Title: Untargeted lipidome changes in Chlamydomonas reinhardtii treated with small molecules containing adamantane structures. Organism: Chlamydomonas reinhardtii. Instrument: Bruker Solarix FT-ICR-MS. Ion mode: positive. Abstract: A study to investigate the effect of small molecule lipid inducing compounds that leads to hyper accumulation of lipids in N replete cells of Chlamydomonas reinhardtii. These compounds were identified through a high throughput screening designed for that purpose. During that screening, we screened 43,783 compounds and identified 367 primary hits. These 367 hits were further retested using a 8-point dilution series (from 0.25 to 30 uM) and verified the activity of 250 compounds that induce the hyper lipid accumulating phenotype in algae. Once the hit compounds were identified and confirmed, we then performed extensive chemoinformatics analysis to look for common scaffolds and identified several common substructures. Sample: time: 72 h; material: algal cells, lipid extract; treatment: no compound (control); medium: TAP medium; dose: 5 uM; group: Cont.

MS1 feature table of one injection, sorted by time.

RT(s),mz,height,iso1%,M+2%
1645,1049.865,4.5e6,46,-
1645,734.650,3.8e6,39,-
1645,1944.748,3.0e6,-,-
1645,929.561,2.6e6,-,-
1645,896.589,2.3e6,-,-
1645,734.400,1.0e7,50,-
1645,367.307,8.7e6,35,-
1645,734.672,3.4e6,-,-
1645,1048.657,2.1e6,74,-
1646,1022.853,5.7e6,-,-
1646,435.746,2.6e6,55,-
1646,367.251,2.2e6,-,-
1647,1022.654,2.2e6,-,-
1647,1644.888,2.3e6,-,-
1648,1457.768,4.9e6,-,-
1649,1455.751,6.4e6,-,-
1649,893.512,2.6e6,68,38
1649,893.428,2.3e6,-,-
1650,1642.879,4.0e6,-,-
1651,1642.987,5.7e6,94,-
1651,756.555,2.3e6,55,37
1651,899.676,2.0e6,-,-
1653,898.756,4.2e6,63,-
1653,788.639,2.7e6,-,-
1653,823.705,2.2e6,-,-
1653,1456.844,1.2e7,-,-
1653,1936.347,5.9e6,-,-
1653,1928.018,4.3e6,-,-
1653,783.495,3.7e6,-,-
1653,888.690,2.4e6,55,-
1654,898.671,3.7e6,-,-
1654,888.771,2.7e6,61,-
1654,898.603,2.0e6,67,-
1655,423.371,3.3e6,56,-
1655,872.545,1.0e7,44,-
1655,914.787,9.9e6,64,-
1655,436.344,8.8e6,63,-
1655,914.751,4.8e6,72,-
1655,1940.515,4.7e6,-,-
1655,787.633,3.9e6,-,-
